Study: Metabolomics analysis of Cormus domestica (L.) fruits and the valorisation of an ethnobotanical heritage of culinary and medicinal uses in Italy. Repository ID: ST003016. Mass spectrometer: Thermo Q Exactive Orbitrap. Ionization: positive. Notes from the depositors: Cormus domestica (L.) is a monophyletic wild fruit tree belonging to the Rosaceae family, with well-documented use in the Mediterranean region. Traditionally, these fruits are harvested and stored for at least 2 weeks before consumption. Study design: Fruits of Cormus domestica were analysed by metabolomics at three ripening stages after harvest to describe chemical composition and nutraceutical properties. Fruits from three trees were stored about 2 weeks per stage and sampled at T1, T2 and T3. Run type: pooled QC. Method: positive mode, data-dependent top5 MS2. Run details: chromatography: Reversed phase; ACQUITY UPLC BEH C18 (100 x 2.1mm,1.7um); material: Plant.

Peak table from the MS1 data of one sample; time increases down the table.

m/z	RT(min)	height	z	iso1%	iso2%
163.1116	6.48	6.6e5	-	-	-
179.1428	6.48	6.0e5	-	-	-
453.3432	6.49	6.2e6	2	54	-
417.1728	6.49	5.8e6	-	-	-
227.1276	6.49	4.9e6	1	12	-
464.3342	6.49	4.4e6	2	55	-
395.1911	6.49	3.0e6	-	-	-
249.1095	6.49	2.5e6	1	12	-
377.1804	6.49	1.7e6	-	-	-
197.1143	6.49	1.2e6	-	-	-
359.1697	6.49	1.2e6	-	-	-
157.1222	6.49	1.0e6	-	-	-
387.1987	6.49	8.7e5	-	-	-
165.0881	6.49	6.4e5	-	-	-
339.1779	6.49	5.4e5	-	-	-
153.1272	6.51	4.3e6	1	11	-
283.1878	6.51	1.2e6	-	-	-
353.1933	6.51	9.8e5	-	-	-
365.1569	6.51	6.6e5	-	-	-
126.9813	6.52	2.1e6	-	-	-
327.1412	6.52	1.7e6	-	-	-
129.0520	6.53	4.1e6	-	-	-
403.2300	6.53	1.2e6	-	-	-
401.2143	6.55	1.6e6	-	-	-
115.0388	6.55	1.2e6	-	-	-
267.1201	6.55	9.2e5	-	-	-
313.1620	6.55	8.6e5	-	-	-
237.1466	6.55	8.0e5	-	-	-
457.2405	6.55	6.2e5	-	-	-
241.2033	6.56	2.8e6	-	-	-
159.0803	6.56	2.5e6	-	-	-
346.2222	6.56	1.1e6	-	-	-
330.2272	6.56	7.2e5	-	-	-
297.1960	6.56	6.5e5	-	-	-
200.2007	6.56	5.6e5	-	-	-
323.1463	6.57	6.7e6	-	-	-
295.1515	6.57	4.5e6	-	-	-
307.1513	6.57	2.5e6	1	17	-
213.1458	6.57	2.1e6	-	-	-
318.1910	6.57	1.7e6	-	-	-
355.1724	6.57	1.6e6	-	-	-
90.9765	6.57	1.3e6	-	-	-
302.1961	6.57	1.1e6	-	-	-
247.0625	6.59	6.0e6	1	9	19
257.0535	6.59	5.6e6	1	15	62
254.0572	6.59	2.9e6	-	-	-
247.1388	6.59	2.3e6	-	-	-
393.1929	6.59	2.0e6	-	-	-
215.1127	6.59	1.5e6	-	-	-
278.0808	6.59	1.5e6	-	-	-
267.1588	6.59	1.1e6	-	-	-
277.7173	6.59	7.5e5	-	-	-
246.0656	6.59	7.5e5	-	-	-
411.1531	6.59	5.6e5	-	-	-
249.1007	6.60	2.9e6	-	-	-
147.1377	6.60	1.9e6	-	-	-
70.0731	6.60	1.2e6	-	-	-
144.1381	6.60	8.4e5	-	-	-
317.1133	6.60	7.9e5	-	-	-
201.1483	6.60	6.8e5	-	-	-
424.7615	6.61	6.4e6	2	43	-
429.7559	6.61	4.6e6	2	39	-
809.6221	6.61	4.4e6	1	48	-
90.5059	6.61	3.1e6	-	-	-
99.1991	6.61	3.1e6	-	-	-
425.7588	6.61	2.7e6	-	-	-
88.0635	6.61	2.4e6	-	-	-
88.0652	6.61	2.4e6	-	-	-
830.5508	6.61	2.2e6	1	35	-
427.2575	6.61	2.1e6	-	-	-
452.7764	6.61	2.1e6	2	51	-
449.7677	6.61	1.7e6	2	75	-
90.6191	6.61	1.3e6	-	-	-
360.2890	6.61	1.3e6	-	-	-
426.7710	6.61	1.2e6	2	44	-
90.6174	6.61	1.2e6	-	-	-
99.3244	6.61	1.1e6	-	-	-
436.2172	6.63	6.2e6	1	24	-
419.3296	6.63	2.4e6	2	40	-
837.6526	6.63	1.6e6	1	68	-
430.3218	6.63	1.3e6	2	51	-
431.7829	6.63	1.1e6	-	-	-
419.1894	6.63	1.0e6	-	-	-
439.2697	6.63	1.0e6	-	-	-
387.7964	6.63	9.1e5	-	-	-
882.5631	6.63	7.9e5	-	-	-
396.2976	6.63	6.5e5	-	-	-
575.4324	6.64	3.6e6	-	-	-
383.9569	6.64	1.5e6	-	-	-
141.1272	6.64	1.2e6	-	-	-
114.0912	6.64	9.8e5	-	-	-
299.1465	6.64	6.5e5	-	-	-
209.1534	6.65	4.0e6	-	-	-
299.1099	6.65	3.4e6	-	-	-
353.1451	6.65	2.4e6	-	-	-
231.1353	6.65	2.2e6	-	-	-
191.1428	6.65	1.5e6	-	-	-
403.2297	6.65	1.1e6	-	-	-
137.1323	6.65	1.0e6	-	-	-
586.4234	6.65	8.4e5	2	59	-
301.1621	6.67	5.3e6	-	-	-
509.8852	6.67	3.7e6	2	62	-
520.8760	6.67	2.8e6	2	61	-
355.1724	6.67	1.9e6	-	-	-
269.1356	6.67	1.8e6	-	-	-
165.0909	6.67	8.8e5	-	-	-
237.1846	6.67	7.9e5	-	-	-
207.1351	6.68	4.3e6	-	-	-
253.1406	6.68	3.3e6	-	-	-
167.1428	6.68	1.8e6	-	-	-
185.1533	6.68	1.7e6	-	-	-
295.1878	6.68	1.6e6	-	-	-
327.1775	6.68	1.1e6	-	-	-
211.0936	6.68	1.1e6	-	-	-
211.1308	6.68	1.0e6	-	-	-
469.2765	6.68	6.6e5	-	-	-
198.1485	6.68	6.6e5	-	-	-
263.1251	6.70	1.0e6	-	-	-
140.0680	6.71	1.0e6	-	-	-
293.1356	6.72	3.1e6	1	15	-
339.1411	6.72	1.4e6	-	-	-
117.0908	6.72	1.4e6	-	-	-
367.1723	6.72	1.1e6	-	-	-
293.1720	6.72	1.0e6	-	-	-
397.1829	6.72	8.2e5	-	-	-
316.2115	6.72	6.9e5	-	-	-
443.2247	6.72	6.0e5	-	-	-
373.1465	6.74	5.2e6	1	16	-
368.1911	6.74	3.4e6	-	-	-
323.1462	6.74	3.1e6	1	14	-
331.2087	6.74	1.9e6	1	14	-
231.0495	6.74	1.7e6	-	-	-
381.1879	6.74	1.6e6	1	21	-
325.1618	6.74	1.4e6	-	-	-
197.1142	6.74	1.3e6	-	-	-
318.1908	6.74	8.7e5	-	-	-
346.2220	6.74	8.0e5	-	-	-
309.2268	6.74	6.5e5	-	-	-
322.1856	6.74	5.8e5	-	-	-
327.1411	6.75	5.7e6	1	16	-
279.1564	6.75	2.3e6	-	-	-
351.1775	6.75	1.0e6	-	-	-
350.2169	6.75	1.0e6	-	-	-
365.1931	6.75	8.6e5	-	-	-
321.1669	6.75	8.6e5	-	-	-
343.1152	6.75	6.8e5	-	-	-
143.0335	6.76	1.1e6	-	-	-
236.1674	6.76	9.7e5	-	-	-
311.1462	6.78	2.1e6	1	16	-
631.9743	6.78	1.3e6	2	77	-
337.1617	6.78	9.3e5	-	-	-
283.1877	6.78	7.7e5	-	-	-
289.1408	6.78	5.8e5	-	-	-
167.1428	6.79	2.7e6	-	-	-
185.1533	6.79	2.4e6	-	-	-
277.1408	6.80	3.5e6	1	15	-
239.1615	6.80	1.9e6	-	-	-
244.2268	6.80	6.1e5	-	-	-
300.2167	6.80	5.5e5	-	-	-
195.0988	6.82	4.1e6	-	-	-
155.1064	6.82	3.3e6	1	12	-
367.1360	6.82	2.7e6	-	-	-
158.1537	6.82	2.4e6	-	-	-
566.4270	6.82	2.1e6	2	64	-
577.4182	6.82	2.0e6	-	-	-
453.2090	6.82	1.6e6	-	-	-
377.9537	6.82	1.1e6	-	-	-
345.1540	6.82	7.9e5	-	-	-
195.1381	6.82	7.4e5	-	-	-
173.1170	6.82	6.3e5	-	-	-
295.1514	6.83	5.8e6	1	14	-
320.2581	6.83	1.4e6	-	-	-
255.1588	6.83	1.3e6	-	-	-
689.4931	6.83	9.3e5	-	-	-
318.2272	6.83	8.5e5	-	-	-
171.1018	6.83	6.0e5	-	-	-
184.1329	6.83	5.7e5	-	-	-
285.1307	6.83	5.6e5	-	-	-
332.2581	6.84	1.7e6	-	-	-
334.2590	6.84	1.4e6	-	-	-
479.8014	6.84	1.2e6	-	-	-
483.3124	6.84	7.9e5	-	-	-
543.3128	6.84	6.9e5	2	66	-
484.2997	6.86	5.1e6	2	60	-
480.3027	6.86	4.6e6	2	47	-
485.2991	6.86	3.0e6	2	68	-
481.3033	6.86	2.7e6	2	52	-
486.2980	6.86	2.5e6	2	48	-
509.3191	6.86	2.3e6	2	61	-
486.8632	6.86	1.8e6	2	51	-
506.3105	6.86	1.6e6	2	58	-
475.8716	6.86	1.4e6	2	58	-
103.0704	6.86	1.3e6	-	-	-
922.7061	6.86	1.3e6	-	-	-
74.0599	6.86	1.1e6	-	-	-
113.3345	6.86	1.1e6	-	-	-
950.7363	6.86	1.0e6	1	66	-
241.1422	6.86	9.9e5	-	-	-
540.3036	6.86	6.9e5	-	-	-
179.0703	6.86	6.4e5	-	-	-
103.1819	6.86	6.0e5	-	-	-
143.0336	6.87	1.1e6	-	-	-
301.1643	6.87	7.3e5	-	-	-
322.1858	6.87	6.9e5	-	-	-
331.2172	6.87	5.9e5	-	-	-
327.1412	6.88	1.6e6	-	-	-
315.1778	6.88	1.0e6	-	-	-
221.1144	6.90	1.1e6	-	-	-
193.1196	6.91	4.7e6	-	-	-
153.1272	6.91	3.3e6	-	-	-
223.1690	6.91	1.3e6	-	-	-
249.1458	6.91	9.8e5	-	-	-
341.1568	6.91	7.0e5	-	-	-
263.1615	6.93	1.6e6	-	-	-
305.1357	6.93	6.7e5	-	-	-
415.6485	6.94	1.2e6	3	66	-
157.1221	6.94	1.1e6	-	-	-
633.9601	6.94	1.0e6	-	-	-
430.3031	6.94	9.7e5	-	-	-
423.3101	6.94	8.6e5	-	-	-
379.1724	6.94	5.5e5	-	-	-
225.1094	6.95	4.9e6	-	-	-
181.1222	6.95	2.9e6	-	-	-
277.1408	6.95	2.5e6	-	-	-
313.1619	6.95	1.9e6	-	-	-
239.1614	6.95	1.6e6	-	-	-
203.1039	6.95	1.6e6	-	-	-
171.1377	6.95	1.3e6	-	-	-
140.0680	6.95	1.1e6	-	-	-
445.2041	6.95	7.7e5	-	-	-
231.1588	6.95	7.0e5	-	-	-
199.1328	6.95	6.2e5	-	-	-
241.1770	6.97	1.8e6	-	-	-
237.1470	6.97	1.5e6	-	-	-
169.1223	6.97	1.1e6	-	-	-
311.1462	6.98	5.7e6	1	18	-
309.1670	6.98	1.9e6	1	17	-
325.1619	6.98	1.3e6	-	-	-
357.1883	6.98	8.4e5	-	-	-
216.1592	6.98	6.1e5	-	-	-
369.1881	6.99	2.0e6	-	-	-
297.1671	6.99	1.5e6	-	-	-
334.2220	6.99	1.0e6	-	-	-
337.1618	6.99	8.4e5	-	-	-
453.2090	7.01	2.7e6	-	-	-
279.1565	7.01	2.3e6	-	-	-
355.1724	7.01	1.3e6	-	-	-
274.2010	7.01	8.3e5	-	-	-
302.2323	7.01	6.5e5	-	-	-
455.2249	7.01	6.0e5	-	-	-
191.1038	7.02	6.6e5	-	-	-
261.2058	7.03	2.1e6	1	18	-
243.1952	7.03	6.2e5	-	-	-
1040.7448	7.05	4.7e6	1	60	-
528.8588	7.05	2.9e6	2	66	-
289.0957	7.05	2.5e6	-	-	-
243.0990	7.05	2.5e6	-	-	-
234.1696	7.05	1.6e6	-	-	-
145.1221	7.05	1.2e6	-	-	-
135.9816	7.05	1.1e6	-	-	-
236.1853	7.05	1.1e6	-	-	-
543.4053	7.05	9.8e5	2	59	-
280.2117	7.05	9.7e5	-	-	-
539.8541	7.05	8.4e5	2	64	-
89.0595	7.05	6.3e5	-	-	-
565.8609	7.05	6.3e5	2	75	-
532.4106	7.05	5.7e5	-	-	-
599.8550	7.05	5.5e5	-	-	-
313.0622	7.05	5.5e5	-	-	-
163.1326	7.06	6.1e5	-	-	-
98.9840	7.07	1.4e6	-	-	-
233.0910	7.07	1.4e6	-	-	-
211.1091	7.07	9.4e5	-	-	-
183.1742	7.07	7.1e5	-	-	-
155.0466	7.07	5.9e5	-	-	-
241.1770	7.09	3.1e6	-	-	-
127.0751	7.09	6.0e5	-	-	-
311.1462	7.10	2.3e6	-	-	-
385.1829	7.10	1.9e6	-	-	-
425.2142	7.10	1.3e6	1	17	-
177.0882	7.10	1.3e6	-	-	-
420.2587	7.10	6.9e5	-	-	-
321.1670	7.11	1.1e6	-	-	-
265.1044	7.11	9.0e5	-	-	-
313.1618	7.13	1.9e6	1	15	-
211.1300	7.13	1.2e6	-	-	-
369.1880	7.14	2.0e6	1	18	-
427.2299	7.16	2.1e6	1	23	-
265.1408	7.16	2.0e6	-	-	-
225.1846	7.16	9.9e5	-	-	-
243.1589	7.16	6.3e5	-	-	-
265.1771	7.17	4.1e6	1	14	-
214.0893	7.17	3.2e6	1	11	-
236.0712	7.17	2.4e6	-	-	-
241.1769	7.17	1.6e6	-	-	-
249.1477	7.17	1.1e6	-	-	-
115.0388	7.17	1.1e6	-	-	-
149.1323	7.17	8.6e5	-	-	-
207.1740	7.17	7.9e5	-	-	-
244.2057	7.18	4.0e6	1	17	-
271.1302	7.18	1.0e6	-	-	-
217.1195	7.18	9.2e5	-	-	-
159.1166	7.18	5.6e5	-	-	-
383.2036	7.20	2.4e6	1	21	-
283.1880	7.20	1.8e6	-	-	-
279.1565	7.21	6.2e6	1	16	-
588.4092	7.21	1.1e6	2	58	-
305.1721	7.21	7.7e5	-	-	-
566.4273	7.21	7.6e5	2	54	-
123.0802	7.22	4.3e6	1	9	-
277.1409	7.22	3.5e6	1	16	-
239.1640	7.22	2.9e6	-	-	-
439.2298	7.22	1.6e6	1	22	-
115.0387	7.22	9.7e5	-	-	-
221.1533	7.22	8.9e5	-	-	-
302.2324	7.22	8.2e5	-	-	-
336.2894	7.22	7.8e5	-	-	-
464.2848	7.22	7.6e5	-	-	-
300.2168	7.22	6.2e5	-	-	-
217.1432	7.24	5.6e6	-	-	-
203.1275	7.24	3.3e6	-	-	-
353.1932	7.24	1.7e6	-	-	-
311.1828	7.24	1.4e6	-	-	-
143.0335	7.24	9.1e5	-	-	-
185.1172	7.24	8.4e5	-	-	-
469.2404	7.24	7.4e5	-	-	-
228.2319	7.24	6.6e5	-	-	-
235.1690	7.26	7.5e5	-	-	-
401.2142	7.28	5.6e6	1	17	-
265.1044	7.28	5.6e6	1	12	-
293.1721	7.28	4.6e6	-	-	-
125.9861	7.28	3.8e6	-	-	-
113.0595	7.28	2.4e6	-	-	-
271.1902	7.28	1.2e6	-	-	-
209.1507	7.29	2.0e6	-	-	-
307.1514	7.29	2.0e6	1	16	-
151.1479	7.29	9.2e5	-	-	-
327.1777	7.29	9.1e5	-	-	-
469.2040	7.29	8.1e5	-	-	-
263.1252	7.29	7.7e5	-	-	-
285.1693	7.29	7.7e5	-	-	-
135.0802	7.29	6.3e5	-	-	-
169.1584	7.29	5.8e5	-	-	-
334.2737	7.30	3.1e6	1	23	-
261.1459	7.30	2.3e6	-	-	-
441.2093	7.30	5.5e5	-	-	-
241.1406	7.32	3.6e6	1	10	-
144.1381	7.32	2.8e6	-	-	-
209.1144	7.32	2.7e6	1	11	-
187.1327	7.32	1.7e6	-	-	-
263.1618	7.32	1.2e6	-	-	-
367.1724	7.32	1.1e6	-	-	-
239.1620	7.33	3.8e6	1	12	-
199.1691	7.33	1.2e6	-	-	-
201.1483	7.33	6.8e5	-	-	-
513.2667	7.33	6.8e5	-	-	-
215.1639	7.33	6.7e5	-	-	-
277.1409	7.34	2.0e6	-	-	-
223.1300	7.34	1.8e6	-	-	-
294.1755	7.34	7.8e5	-	-	-
288.2167	7.34	6.2e5	-	-	-
130.9649	7.34	5.9e5	-	-	-
265.1044	7.36	4.1e6	-	-	-
230.1748	7.36	9.2e5	-	-	-
115.0388	7.36	9.2e5	-	-	-
212.1642	7.36	8.1e5	-	-	-
644.9511	7.37	1.7e6	2	65	-
443.2249	7.37	1.0e6	-	-	-
622.9694	7.37	9.7e5	2	55	-
207.1353	7.37	5.7e5	-	-	-
195.0778	7.39	2.1e6	-	-	-
337.1983	7.39	1.1e6	-	-	-
173.0959	7.39	1.1e6	-	-	-
319.1877	7.39	9.6e5	-	-	-
297.2057	7.39	6.1e5	-	-	-
381.1880	7.40	1.7e6	-	-	-
239.1249	7.40	1.5e6	-	-	-
143.0335	7.40	9.6e5	-	-	-
265.1772	7.41	4.8e6	-	-	-
173.9847	7.41	3.6e6	-	-	-
235.1300	7.43	7.6e5	-	-	-
389.2505	7.44	1.7e6	1	20	-
191.1639	7.45	6.1e6	1	10	-
353.1932	7.45	2.2e6	-	-	-
192.1381	7.45	1.8e6	-	-	-
236.2217	7.45	1.4e6	-	-	-
115.1116	7.45	9.8e5	-	-	-
251.1251	7.47	3.6e6	-	-	-
179.1037	7.47	2.0e6	-	-	-
139.1115	7.47	1.8e6	-	-	-
157.1221	7.47	9.5e5	-	-	-
246.1697	7.47	9.4e5	-	-	-
261.1095	7.47	7.3e5	-	-	-
241.1770	7.48	9.6e5	-	-	-
229.1433	7.48	9.5e5	-	-	-
143.0334	7.48	8.2e5	-	-	-
178.1224	7.48	6.3e5	-	-	-
295.1514	7.49	2.3e6	-	-	-
293.1357	7.49	1.5e6	-	-	-
179.1067	7.49	1.0e6	-	-	-
